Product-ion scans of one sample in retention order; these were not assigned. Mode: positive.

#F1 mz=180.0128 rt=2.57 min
mass/charge | relative abundance
97.9639 | 12
101.0009 | 100
102.0057 | 6
102.9987 | 7
103.0221 | 5
108.9955 | 6
111.9632 | 5
120.9916 | 6
134.9547 | 6
140.1361 | 6
141.0020 | 6
141.9668 | 6
144.9849 | 8
152.9670 | 5
157.0221 | 5
159.9655 | 5
162.9726 | 11
166.9635 | 5

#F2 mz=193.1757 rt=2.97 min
mass/charge | relative abundance
96.9818 | 78
109.9387 | 79
119.0842 | 69
122.0622 | 73
123.0115 | 67
125.0547 | 67
127.0384 | 78
134.0951 | 91
135.0761 | 72
140.9454 | 96
142.0744 | 70
149.9821 | 78
150.9508 | 100
154.9621 | 67
159.0534 | 73
162.9363 | 72
163.0557 | 75
173.0368 | 76

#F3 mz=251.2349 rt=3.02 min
mass/charge | relative abundance
109.0102 | 68
109.1016 | 90
140.1387 | 78
141.1510 | 81
147.0456 | 74
151.0415 | 71
159.1137 | 72
162.9846 | 68
170.0504 | 97
172.0594 | 84
172.0996 | 71
175.1451 | 100
189.0675 | 81
189.1009 | 75
205.0837 | 70
211.9824 | 67
220.1745 | 70
235.1293 | 70

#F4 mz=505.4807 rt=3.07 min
mass/charge | relative abundance
99.0800 | 69
150.9634 | 64
155.0837 | 62
157.0823 | 65
195.2375 | 58
214.0589 | 74
251.1601 | 100
260.1393 | 55
270.9784 | 58
281.1706 | 72
288.1262 | 55
301.8946 | 58
349.0981 | 59
369.9442 | 62
371.1238 | 82
380.1748 | 56
414.8671 | 64
503.4614 | 60

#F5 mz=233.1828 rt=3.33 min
mass/charge | relative abundance
117.0669 | 100
133.0979 | 46
135.0814 | 55
136.0167 | 58
137.0233 | 45
137.0606 | 61
151.0757 | 50
157.0672 | 50
160.1192 | 55
171.0871 | 50
175.1450 | 53
190.0948 | 47
203.1109 | 56
205.0836 | 56
215.1489 | 48
216.1628 | 51
217.1674 | 50
219.0805 | 74

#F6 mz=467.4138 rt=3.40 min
mass/charge | relative abundance
135.1155 | 50
149.0672 | 33
175.0792 | 38
198.0667 | 34
213.0585 | 45
239.1044 | 33
303.0779 | 38
313.0236 | 60
316.0832 | 34
323.1334 | 34
358.0886 | 46
403.2010 | 57
428.7483 | 34
450.2710 | 33
451.2638 | 44
453.2211 | 40
464.2605 | 35
465.2542 | 100

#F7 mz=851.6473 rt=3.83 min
mass/charge | relative abundance
171.1055 | 3
285.1852 | 4
334.7097 | 4
344.0345 | 3
437.1922 | 100
438.1954 | 27
439.1992 | 10
454.1725 | 6
612.7990 | 3
848.9359 | 3

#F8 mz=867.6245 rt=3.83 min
mass/charge | relative abundance
176.0812 | 5
181.9808 | 5
227.1076 | 4
289.0997 | 4
327.0296 | 5
354.0750 | 5
362.9624 | 5
407.7849 | 5
453.1669 | 100
454.1729 | 23
454.2286 | 6
455.1687 | 20
456.1783 | 6
465.2516 | 4
499.1477 | 4
512.0146 | 6
735.8069 | 4
773.6582 | 4

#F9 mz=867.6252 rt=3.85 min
mass/charge | relative abundance
180.0962 | 4
307.8740 | 4
437.1964 | 8
438.1954 | 3
439.2108 | 3
453.1667 | 100
454.1740 | 19
455.1670 | 20
456.1678 | 8
457.2822 | 3

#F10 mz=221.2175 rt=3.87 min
mass/charge | relative abundance
101.9487 | 34
105.0682 | 35
111.0474 | 38
134.9552 | 58
142.9773 | 32
145.1075 | 32
151.0721 | 31
152.0877 | 32
153.0905 | 32
161.0979 | 32
161.1310 | 100
162.9709 | 83
163.1119 | 34
168.0740 | 33
175.0873 | 40
180.0160 | 32
192.0755 | 34
203.1429 | 32

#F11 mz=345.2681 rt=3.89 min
mass/charge | relative abundance
111.0745 | 47
131.0823 | 51
149.0600 | 46
149.0972 | 55
154.0743 | 44
164.0788 | 43
205.0781 | 56
207.0002 | 53
239.2109 | 47
243.1445 | 45
256.1336 | 44
270.1372 | 51
277.2704 | 45
279.0891 | 59
287.1306 | 51
311.6663 | 50
312.2004 | 54
343.2242 | 100

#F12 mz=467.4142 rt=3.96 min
mass/charge | relative abundance
105.0662 | 25
155.1111 | 26
193.1055 | 19
211.0653 | 22
221.0840 | 22
227.0705 | 33
231.9053 | 21
232.0975 | 20
263.0940 | 19
281.1044 | 23
336.9597 | 26
345.9344 | 28
389.2487 | 20
391.2751 | 21
447.2721 | 20
449.2701 | 31
450.2295 | 24
465.2592 | 100

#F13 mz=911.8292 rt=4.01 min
mass/charge | relative abundance
151.0709 | 8
225.0760 | 7
301.2137 | 7
386.9276 | 7
401.2337 | 7
435.2867 | 7
439.0100 | 8
465.2537 | 13
465.2970 | 8
467.2752 | 100
468.2762 | 29
469.2747 | 10
469.9713 | 7
743.1108 | 8
815.9272 | 7
824.0807 | 9
864.0989 | 8
909.5309 | 7

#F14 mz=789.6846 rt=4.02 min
mass/charge | relative abundance
150.1064 | 7
150.1405 | 8
175.9544 | 8
216.0020 | 6
250.0653 | 7
251.9157 | 6
317.9927 | 8
343.2213 | 7
345.1635 | 100
346.1688 | 15
347.1745 | 6
369.1407 | 8
375.2227 | 6
433.0313 | 6
467.2739 | 19
468.2647 | 7
555.2811 | 6
557.2145 | 8

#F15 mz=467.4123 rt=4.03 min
mass/charge | relative abundance
125.0992 | 60
163.0736 | 63
213.0614 | 54
233.1533 | 59
281.1170 | 66
313.9572 | 52
315.0405 | 61
325.1754 | 49
329.1739 | 60
332.9390 | 55
333.1823 | 57
343.9568 | 49
353.6781 | 57
371.0278 | 53
390.9459 | 55
401.3772 | 48
449.2747 | 100
465.2644 | 67

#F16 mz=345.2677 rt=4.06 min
mass/charge | relative abundance
175.9624 | 46
181.0639 | 35
191.0976 | 43
198.0164 | 40
203.0061 | 47
213.1138 | 38
237.1290 | 40
243.1818 | 40
265.1147 | 45
267.1773 | 74
268.1461 | 48
270.0784 | 40
287.2149 | 62
297.1905 | 53
325.1827 | 36
343.1419 | 43
343.1909 | 87
343.2184 | 100

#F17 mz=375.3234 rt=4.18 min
mass/charge | relative abundance
173.0974 | 38
187.1059 | 43
189.0925 | 45
272.0312 | 40
275.1116 | 40
277.0788 | 59
296.1046 | 39
297.1841 | 61
298.3240 | 46
303.9937 | 48
317.0397 | 41
317.1956 | 38
327.0409 | 40
332.9034 | 47
333.1321 | 45
348.1475 | 41
359.2085 | 41
373.2027 | 100

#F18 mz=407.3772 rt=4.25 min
mass/charge | relative abundance
123.0469 | 33
123.1185 | 38
137.0607 | 53
199.0757 | 38
201.0885 | 61
225.0851 | 100
229.1271 | 32
235.1251 | 31
239.1036 | 37
253.1174 | 56
255.1378 | 38
265.1237 | 51
297.1492 | 39
336.0506 | 31
338.1792 | 39
349.2343 | 47
389.2512 | 59
390.2492 | 38

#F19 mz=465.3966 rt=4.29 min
mass/charge | relative abundance
122.9257 | 26
161.1358 | 20
190.0595 | 22
195.0931 | 18
200.0743 | 20
224.8854 | 18
231.1346 | 19
240.9964 | 23
271.0901 | 20
387.1828 | 19
390.1837 | 18
405.9793 | 20
408.2154 | 21
435.2086 | 19
447.2503 | 100
448.2491 | 30
451.2773 | 19
463.2501 | 27

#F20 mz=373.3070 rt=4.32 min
mass/charge | relative abundance
109.0290 | 30
143.0748 | 31
177.0887 | 37
214.9215 | 33
220.9282 | 24
226.0983 | 28
256.9432 | 27
287.1579 | 100
289.1505 | 27
294.1524 | 27
295.1270 | 74
295.1878 | 26
305.0836 | 26
318.2095 | 26
325.0680 | 25
329.1816 | 25
370.0093 | 28
371.1777 | 47

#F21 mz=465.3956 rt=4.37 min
mass/charge | relative abundance
124.1221 | 57
250.1727 | 71
268.7820 | 66
290.9433 | 79
294.1662 | 71
295.1328 | 65
354.0230 | 62
377.2323 | 62
385.2119 | 63
387.1983 | 69
389.2605 | 79
391.1550 | 75
396.9255 | 60
415.0417 | 65
432.2167 | 75
447.4052 | 76
449.2505 | 100
463.2064 | 72

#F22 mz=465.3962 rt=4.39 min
mass/charge | relative abundance
123.1155 | 47
181.1284 | 55
201.0860 | 41
207.0864 | 45
308.0137 | 42
308.1080 | 45
317.1281 | 44
317.2025 | 44
326.9220 | 41
362.8946 | 43
387.1749 | 41
387.2375 | 46
388.1779 | 42
414.1626 | 57
431.4146 | 45
447.2564 | 70
449.2612 | 100
463.2502 | 62

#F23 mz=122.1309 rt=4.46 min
mass/charge | relative abundance
61.0515 | 34
74.0358 | 27
100.9287 | 32
105.9574 | 27
106.0641 | 100
107.0694 | 29
107.8584 | 42

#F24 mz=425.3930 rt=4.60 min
mass/charge | relative abundance
109.1000 | 31
110.1017 | 21
123.1171 | 20
137.1303 | 26
215.0725 | 28
229.1210 | 45
243.1367 | 18
255.1357 | 30
257.1165 | 37
269.1160 | 34
275.1296 | 70
283.1282 | 23
287.1291 | 36
297.1487 | 19
301.1411 | 25
325.1785 | 27
407.2583 | 100
408.2596 | 39

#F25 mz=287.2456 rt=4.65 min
mass/charge | relative abundance
107.0848 | 81
122.0954 | 74
125.9823 | 69
127.1126 | 73
145.1219 | 71
152.9454 | 74
165.1308 | 77
198.9417 | 84
240.2371 | 70
242.0416 | 66
247.1356 | 66
249.1102 | 64
250.1224 | 74
261.1515 | 74
268.2727 | 100
271.1294 | 63
285.1183 | 71
285.2157 | 69

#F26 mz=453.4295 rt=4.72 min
mass/charge | relative abundance
60.8977 | 32
117.0673 | 30
195.9474 | 28
211.0742 | 26
215.0673 | 28
248.1252 | 31
249.1857 | 34
253.1210 | 27
260.0275 | 35
332.2358 | 39
359.2463 | 30
369.1722 | 34
373.2012 | 49
377.2791 | 27
415.1313 | 29
417.2014 | 30
451.1973 | 28
451.2792 | 100

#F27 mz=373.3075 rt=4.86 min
mass/charge | relative abundance
115.0692 | 36
140.1388 | 36
157.0175 | 47
192.1057 | 44
196.1115 | 44
200.9673 | 37
237.1658 | 39
246.1229 | 59
251.1353 | 38
252.1260 | 43
271.9160 | 36
289.1721 | 39
291.1196 | 62
317.0676 | 37
327.1545 | 100
328.1460 | 37
371.1807 | 63
371.3040 | 43

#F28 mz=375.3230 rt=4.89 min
mass/charge | relative abundance
132.9341 | 9
154.1287 | 8
180.1174 | 8
188.8215 | 8
191.1031 | 10
228.1072 | 10
233.1142 | 9
251.1176 | 10
257.1537 | 9
259.1230 | 10
277.1355 | 10
279.2387 | 11
300.1645 | 8
327.1580 | 11
344.9282 | 10
359.2155 | 12
360.1853 | 11
373.1981 | 100

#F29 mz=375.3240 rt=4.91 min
mass/charge | relative abundance
95.0516 | 14
127.1663 | 16
143.0676 | 13
149.0770 | 14
193.0915 | 17
198.9246 | 16
201.0970 | 21
228.1102 | 14
251.1396 | 21
260.1393 | 14
289.1796 | 19
333.2079 | 15
341.2096 | 16
353.3565 | 15
358.8573 | 14
373.1947 | 100
373.2389 | 23
373.2837 | 15

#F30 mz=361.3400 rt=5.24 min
mass/charge | relative abundance
91.0483 | 18
133.0953 | 21
167.0751 | 20
181.1209 | 21
183.1133 | 24
187.0954 | 17
193.1365 | 21
217.9668 | 17
226.9586 | 20
234.0941 | 21
272.9352 | 25
275.1420 | 20
297.0956 | 19
297.9056 | 24
317.8913 | 18
340.7958 | 18
359.2182 | 100
359.2584 | 17

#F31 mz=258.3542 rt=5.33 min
mass/charge | relative abundance
119.0824 | 71
133.0652 | 73
133.0813 | 68
135.1183 | 92
137.0569 | 65
152.9554 | 68
157.1001 | 67
173.0661 | 67
173.1263 | 78
179.9655 | 67
198.0784 | 75
199.0732 | 100
201.0890 | 67
204.1365 | 65
205.0871 | 68
211.0598 | 65
251.1401 | 73
256.2952 | 81

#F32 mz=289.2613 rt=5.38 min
mass/charge | relative abundance
119.0325 | 58
132.0480 | 59
140.0213 | 65
149.1381 | 70
174.9296 | 54
206.9578 | 62
209.1073 | 57
217.8929 | 62
220.9297 | 63
231.0744 | 56
247.0906 | 99
258.1092 | 63
271.2115 | 56
272.1725 | 57
273.2206 | 59
287.1110 | 65
287.1515 | 56
287.3056 | 100

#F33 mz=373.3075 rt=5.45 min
mass/charge | relative abundance
159.0802 | 39
187.0895 | 41
220.9413 | 43
221.1178 | 40
223.0898 | 33
229.1244 | 35
249.1052 | 37
275.1479 | 41
289.1803 | 48
290.1779 | 38
294.1834 | 44
297.1189 | 37
327.0157 | 41
329.1737 | 100
330.1771 | 52
346.9123 | 44
349.0465 | 34
371.2195 | 37

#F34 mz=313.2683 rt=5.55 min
mass/charge | relative abundance
107.9681 | 71
112.9894 | 77
158.9637 | 68
161.0983 | 63
170.0717 | 74
183.0647 | 65
197.9946 | 74
201.0751 | 73
201.1202 | 73
203.1797 | 63
207.0009 | 100
212.0237 | 69
229.0736 | 65
237.0930 | 63
239.1533 | 69
262.0950 | 85
311.1608 | 79
313.2712 | 73

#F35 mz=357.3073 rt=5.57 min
mass/charge | relative abundance
135.1180 | 49
162.9849 | 41
164.1223 | 58
169.1229 | 51
185.9372 | 43
197.0154 | 51
201.9587 | 44
226.1612 | 41
247.1262 | 39
277.1681 | 41
279.1752 | 38
288.0082 | 39
288.9240 | 72
308.8523 | 55
340.7690 | 41
355.1882 | 74
355.2795 | 100
355.7247 | 39

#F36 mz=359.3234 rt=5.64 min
mass/charge | relative abundance
111.0454 | 11
126.8392 | 11
132.9825 | 10
137.0889 | 9
143.0696 | 12
153.0858 | 9
193.1195 | 10
212.9370 | 15
278.1729 | 10
280.1977 | 10
288.1976 | 9
313.1968 | 11
315.1564 | 13
321.1664 | 10
350.9898 | 9
355.1923 | 10
356.1777 | 10
357.2021 | 100

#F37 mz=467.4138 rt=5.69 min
mass/charge | relative abundance
107.0889 | 73
136.9933 | 54
147.1183 | 59
173.0974 | 53
195.0987 | 57
195.1209 | 68
223.1075 | 54
265.9678 | 56
270.2030 | 58
300.2067 | 76
301.2193 | 58
353.1812 | 61
382.1214 | 66
391.1079 | 67
406.9622 | 56
449.2675 | 62
454.2367 | 78
465.2611 | 100

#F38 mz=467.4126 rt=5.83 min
mass/charge | relative abundance
140.1436 | 22
187.1058 | 18
208.9287 | 22
211.1145 | 22
213.0472 | 18
223.9911 | 18
265.9548 | 26
281.0641 | 19
283.1748 | 17
289.1642 | 27
298.1129 | 19
299.1288 | 21
301.2103 | 18
381.2467 | 18
385.3018 | 19
431.2567 | 21
449.2650 | 30
465.2560 | 100

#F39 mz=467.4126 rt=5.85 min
mass/charge | relative abundance
89.0560 | 36
177.0200 | 30
214.0679 | 29
220.2280 | 32
224.1192 | 32
251.1651 | 28
266.9649 | 30
271.0943 | 31
281.2176 | 33
297.2183 | 28
301.2073 | 46
312.1517 | 39
324.9858 | 27
407.1829 | 31
433.2267 | 28
449.2666 | 33
453.7152 | 30
465.2570 | 100

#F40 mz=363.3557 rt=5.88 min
mass/charge | relative abundance
97.9878 | 21
105.0743 | 24
138.0994 | 24
149.0918 | 23
151.1078 | 23
179.1095 | 22
194.0689 | 26
197.0965 | 37
226.9555 | 25
233.1506 | 20
259.1713 | 23
271.1293 | 19
287.9440 | 21
313.0627 | 19
325.0789 | 23
332.8197 | 24
361.1438 | 30
361.2329 | 100

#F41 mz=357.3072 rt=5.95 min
mass/charge | relative abundance
136.1168 | 51
163.0751 | 43
211.8901 | 45
220.9353 | 62
248.1815 | 41
253.1621 | 43
254.2650 | 46
288.9303 | 90
289.1846 | 44
296.2963 | 42
299.1630 | 99
308.8699 | 58
315.1589 | 51
321.2375 | 41
339.1036 | 49
340.1817 | 42
355.2075 | 100
355.2469 | 98

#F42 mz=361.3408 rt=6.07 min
mass/charge | relative abundance
109.0271 | 67
129.0517 | 63
175.0744 | 64
204.8877 | 67
205.1527 | 76
226.9492 | 61
234.1120 | 58
243.0800 | 78
255.1766 | 66
263.1725 | 66
301.1904 | 76
302.1442 | 60
307.1940 | 64
323.0628 | 63
323.2344 | 60
339.1552 | 63
341.0744 | 61
359.2195 | 100

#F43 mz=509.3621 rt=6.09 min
mass/charge | relative abundance
158.9786 | 8
209.1245 | 7
209.1447 | 7
213.0822 | 8
228.2038 | 7
262.1172 | 7
277.0817 | 100
277.1286 | 8
278.0854 | 18
319.0951 | 33
321.1019 | 8
335.1278 | 22
377.1340 | 16
434.2837 | 9
445.2155 | 7
498.1933 | 9
507.3022 | 19
507.8083 | 14

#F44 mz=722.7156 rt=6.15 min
mass/charge | relative abundance
133.0811 | 64
157.1048 | 53
248.2033 | 100
291.2347 | 68
331.1808 | 51
385.2352 | 52
391.3044 | 57
406.9699 | 55
449.1239 | 66
449.2715 | 56
475.2145 | 51
520.2737 | 58
580.1177 | 61
607.3294 | 57
623.0427 | 55
631.7845 | 57
643.3651 | 61
706.4749 | 84

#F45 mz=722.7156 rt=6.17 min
mass/charge | relative abundance
133.0878 | 100
147.0818 | 26
199.0761 | 32
247.2031 | 48
248.2187 | 27
249.2040 | 27
282.9013 | 28
301.1447 | 27
309.9894 | 29
320.8662 | 28
353.2068 | 27
450.2880 | 28
515.9570 | 28
604.2386 | 31
642.1840 | 29
702.9134 | 31
705.4691 | 38
719.3940 | 28

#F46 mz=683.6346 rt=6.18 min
mass/charge | relative abundance
135.0014 | 59
144.9279 | 57
159.1166 | 77
197.0771 | 67
221.0587 | 74
243.1451 | 61
251.1117 | 64
291.1506 | 60
311.0876 | 60
346.8568 | 70
351.8850 | 70
357.2010 | 91
358.1760 | 61
365.1710 | 67
430.8985 | 61
593.3579 | 67
622.8458 | 61
680.4774 | 100

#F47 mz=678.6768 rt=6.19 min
mass/charge | relative abundance
128.9522 | 60
135.0071 | 52
161.0223 | 48
189.0844 | 48
239.0822 | 46
245.1909 | 41
247.2007 | 40
291.2298 | 46
358.2061 | 100
417.0998 | 44
421.2959 | 45
435.3127 | 43
465.2743 | 50
501.3203 | 68
550.2209 | 44
574.6774 | 40
661.3406 | 43
662.4759 | 97

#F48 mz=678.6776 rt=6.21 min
mass/charge | relative abundance
150.1020 | 61
234.1304 | 60
247.2017 | 100
263.0170 | 62
329.1822 | 56
331.1707 | 77
334.8853 | 59
373.3168 | 68
376.2597 | 54
399.2487 | 88
473.0405 | 57
498.2559 | 81
526.8649 | 87
535.2492 | 54
605.2142 | 62
623.8836 | 57
661.4566 | 78
662.4338 | 59

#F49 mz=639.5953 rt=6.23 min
mass/charge | relative abundance
157.0003 | 38
158.9693 | 39
187.1686 | 41
213.0823 | 45
215.9792 | 38
216.9159 | 45
228.9627 | 53
261.1678 | 37
288.9176 | 63
358.2121 | 49
359.2286 | 100
361.2331 | 54
457.2572 | 41
470.9178 | 44
492.9136 | 47
526.9629 | 46
554.2984 | 75
617.8247 | 39

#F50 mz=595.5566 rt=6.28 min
mass/charge | relative abundance
155.0641 | 54
159.0814 | 59
170.0896 | 55
200.1065 | 45
240.9131 | 49
243.1219 | 55
289.0460 | 43
321.1520 | 63
331.1812 | 76
391.0018 | 45
407.1870 | 46
435.2170 | 60
463.0703 | 53
465.2394 | 63
509.2652 | 100
513.2632 | 45
542.2824 | 46
593.7988 | 44

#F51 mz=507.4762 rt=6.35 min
mass/charge | relative abundance
141.0874 | 47
165.1256 | 51
226.9488 | 44
257.1507 | 48
277.0812 | 100
325.0789 | 45
347.0565 | 49
381.2044 | 50
383.1643 | 45
393.2833 | 48
394.2817 | 52
394.8351 | 57
406.1154 | 50
421.2234 | 69
465.2660 | 65
504.3582 | 45
505.2287 | 64
505.2996 | 78

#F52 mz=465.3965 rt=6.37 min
mass/charge | relative abundance
107.0868 | 8
173.0789 | 8
212.0782 | 8
227.0717 | 8
235.0319 | 8
244.0795 | 8
278.9464 | 8
279.1425 | 9
325.1765 | 13
327.9335 | 8
374.2816 | 8
433.2329 | 11
447.2467 | 19
449.2601 | 12
462.2396 | 8
463.2383 | 45
463.3020 | 100
463.7838 | 14

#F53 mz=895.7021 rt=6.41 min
mass/charge | relative abundance
163.0611 | 4
233.1507 | 26
234.1491 | 7
249.0499 | 16
251.9666 | 4
273.2269 | 5
406.2638 | 5
409.1243 | 4
409.9377 | 4
459.2116 | 100
460.2154 | 29
461.2244 | 12
465.2632 | 6
475.1904 | 5
748.2302 | 5
790.0044 | 5
803.8447 | 4
834.8956 | 4

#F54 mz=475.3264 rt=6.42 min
mass/charge | relative abundance
117.0564 | 67
149.0601 | 80
177.1602 | 65
187.0757 | 67
191.0812 | 68
227.0717 | 65
236.9086 | 88
249.1232 | 76
254.0491 | 73
301.2175 | 76
361.2134 | 68
409.1404 | 70
409.7121 | 71
429.1691 | 98
432.2414 | 65
457.2680 | 100
464.7242 | 71
473.2768 | 71

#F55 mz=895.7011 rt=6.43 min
mass/charge | relative abundance
132.9916 | 7
226.9494 | 6
233.1496 | 24
233.1809 | 6
249.0484 | 7
250.0751 | 6
313.1049 | 6
363.1484 | 6
400.2463 | 6
459.2135 | 100
459.2841 | 8
460.2167 | 34
461.2209 | 10
475.1875 | 7
481.2628 | 7
500.0597 | 6
515.4650 | 6
651.9175 | 6

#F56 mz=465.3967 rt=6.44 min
mass/charge | relative abundance
107.0868 | 3
192.0755 | 3
199.0903 | 5
292.1085 | 4
301.2130 | 4
343.1053 | 3
372.8779 | 3
420.2016 | 3
447.2527 | 9
448.2548 | 4
463.2440 | 14
463.3007 | 100
463.7794 | 5

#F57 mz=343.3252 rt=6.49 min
mass/charge | relative abundance
121.0861 | 33
156.0914 | 35
159.1114 | 39
167.1054 | 36
169.0970 | 37
183.0723 | 45
187.1057 | 38
212.9484 | 40
215.1405 | 36
215.1755 | 49
283.2599 | 33
283.9636 | 36
301.1416 | 64
302.0711 | 34
311.2206 | 39
341.1304 | 34
341.1763 | 62
341.2006 | 100

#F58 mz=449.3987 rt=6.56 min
mass/charge | relative abundance
101.0026 | 27
146.1111 | 29
157.0998 | 29
159.0235 | 30
175.1110 | 27
192.0809 | 26
203.0091 | 32
205.0782 | 31
214.0095 | 28
319.2184 | 27
348.1674 | 26
362.9133 | 26
368.2242 | 28
419.2680 | 29
431.2573 | 33
445.1898 | 29
446.2888 | 27
447.2496 | 100

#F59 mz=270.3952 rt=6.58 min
mass/charge | relative abundance
98.9811 | 71
126.0939 | 77
135.1156 | 92
141.0542 | 67
157.0549 | 69
159.1139 | 69
186.0674 | 75
199.0707 | 83
230.9530 | 83
231.0975 | 100
233.0624 | 67
256.1274 | 85

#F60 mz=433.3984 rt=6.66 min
mass/charge | relative abundance
119.0822 | 29
161.1004 | 31
189.1224 | 29
192.1196 | 29
207.1378 | 32
213.0513 | 100
271.1685 | 39
275.1444 | 34
278.1361 | 29
305.1428 | 30
317.1492 | 42
327.0981 | 36
329.1273 | 29
359.2081 | 51
388.8404 | 34
395.2147 | 32
397.3021 | 31
431.2615 | 90

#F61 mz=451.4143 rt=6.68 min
mass/charge | relative abundance
99.0426 | 11
179.0857 | 12
213.0589 | 11
241.8096 | 12
262.1172 | 12
299.1628 | 23
315.1471 | 11
336.9308 | 10
350.1813 | 11
357.2202 | 11
418.2442 | 17
420.2387 | 11
429.2726 | 13
433.2675 | 14
434.2699 | 15
448.2678 | 11
449.2653 | 100
449.3212 | 16

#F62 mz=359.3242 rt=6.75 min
mass/charge | relative abundance
118.9456 | 42
143.0846 | 50
157.0951 | 40
158.9644 | 41
189.1282 | 48
191.0692 | 58
226.9513 | 64
260.1719 | 45
273.1417 | 41
275.1646 | 43
287.1683 | 54
288.9222 | 70
313.1723 | 42
316.1866 | 45
327.1962 | 74
341.2026 | 42
350.2038 | 42
357.2025 | 100

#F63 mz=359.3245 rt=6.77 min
mass/charge | relative abundance
123.0404 | 52
170.0999 | 51
217.1619 | 48
220.9284 | 56
231.1407 | 76
267.0526 | 47
272.1695 | 100
275.1577 | 47
275.9206 | 50
276.1553 | 49
288.9240 | 64
298.2070 | 52
315.1610 | 43
315.1999 | 47
326.2100 | 43
327.1971 | 46
339.0449 | 44
357.2003 | 82

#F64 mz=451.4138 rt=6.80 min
mass/charge | relative abundance
137.0584 | 30
176.8954 | 16
228.1493 | 17
231.0979 | 36
294.1581 | 21
325.1760 | 21
335.9704 | 18
350.1840 | 79
351.1896 | 54
369.0224 | 17
371.1660 | 25
381.2541 | 16
419.2491 | 26
431.2512 | 22
433.2684 | 86
434.2737 | 30
435.2717 | 26
449.2637 | 100

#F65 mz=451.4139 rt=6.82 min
mass/charge | relative abundance
162.0287 | 19
163.0790 | 17
214.1174 | 19
297.2184 | 18
325.1729 | 18
350.1870 | 53
351.1917 | 58
352.1914 | 46
364.2430 | 18
365.2317 | 25
382.2343 | 18
393.2713 | 23
431.2486 | 32
432.2661 | 20
433.2696 | 96
434.2782 | 78
435.2896 | 18
449.2679 | 100

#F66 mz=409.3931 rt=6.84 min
mass/charge | relative abundance
137.0589 | 100
159.1153 | 35
165.0950 | 45
177.0894 | 54
189.0885 | 33
191.1054 | 59
191.1788 | 38
213.0893 | 48
229.1181 | 34
253.1264 | 52
255.1368 | 52
256.1362 | 34
276.2347 | 33
283.1656 | 44
329.2144 | 35
371.1612 | 35
391.2608 | 83
393.2802 | 51

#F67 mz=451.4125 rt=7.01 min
mass/charge | relative abundance
176.0868 | 14
195.1183 | 10
246.1608 | 11
281.1137 | 16
282.1189 | 36
283.1305 | 26
289.1544 | 12
298.2347 | 10
300.1285 | 11
358.1926 | 12
364.1922 | 17
365.2084 | 21
415.2507 | 11
431.2536 | 11
433.2698 | 51
434.2724 | 20
446.2364 | 16
449.2679 | 100

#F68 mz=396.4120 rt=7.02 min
mass/charge | relative abundance
137.0581 | 100
137.1286 | 56
161.0575 | 50
163.1451 | 45
165.0919 | 67
175.0755 | 75
177.0908 | 77
187.0733 | 48
189.1018 | 53
201.0895 | 79
203.1848 | 61
215.1048 | 48
243.1321 | 50
269.1445 | 65
299.1988 | 55
311.1978 | 72
313.2108 | 46
394.2072 | 44

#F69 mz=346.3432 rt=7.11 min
mass/charge | relative abundance
134.9587 | 82
186.0678 | 63
191.1449 | 79
304.1537 | 71
327.1996 | 64
328.2118 | 64
343.2129 | 100
344.1904 | 70
344.2163 | 63
344.3861 | 86

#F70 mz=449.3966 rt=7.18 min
mass/charge | relative abundance
133.0377 | 39
149.0604 | 28
207.0093 | 34
242.9838 | 38
249.1167 | 28
255.0813 | 28
270.1509 | 28
282.1162 | 32
293.2561 | 38
341.2231 | 36
369.1761 | 32
406.2684 | 30
419.7618 | 32
428.2777 | 30
433.2684 | 57
445.2367 | 38
447.2508 | 100
447.4016 | 30

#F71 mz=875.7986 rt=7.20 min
mass/charge | relative abundance
435.2848 | 4
447.2493 | 9
448.2532 | 3
449.2656 | 100
450.2697 | 32
451.2762 | 11
452.2781 | 3

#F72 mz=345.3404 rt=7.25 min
mass/charge | relative abundance
238.9808 | 26
270.3178 | 26
283.1733 | 24
327.2319 | 23
343.2247 | 100

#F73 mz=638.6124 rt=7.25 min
mass/charge | relative abundance
151.0749 | 7
158.9623 | 12
175.0773 | 7
188.1554 | 6
201.0882 | 7
205.1280 | 7
217.1246 | 17
226.9503 | 9
245.1558 | 26
271.1681 | 8
339.2302 | 7
370.2490 | 7
395.2940 | 13
396.2946 | 8
433.2408 | 100
434.2439 | 27
451.2534 | 13
483.2370 | 7

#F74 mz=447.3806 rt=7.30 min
mass/charge | relative abundance
132.9691 | 39
153.0552 | 76
159.1144 | 37
171.1192 | 43
188.0792 | 42
189.0984 | 43
190.0957 | 47
198.9563 | 36
202.1686 | 37
221.9713 | 40
239.1012 | 39
261.1490 | 36
310.1239 | 38
384.0970 | 50
391.2900 | 38
423.8819 | 43
428.2724 | 41
445.2233 | 100

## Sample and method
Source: Cyanobacteria
Acquired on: maXis
Preparation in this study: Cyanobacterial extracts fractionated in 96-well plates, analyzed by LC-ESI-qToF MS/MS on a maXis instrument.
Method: LC-ESI-qToF MS/MS, maXis
Title: Cyanobacteria
Accession: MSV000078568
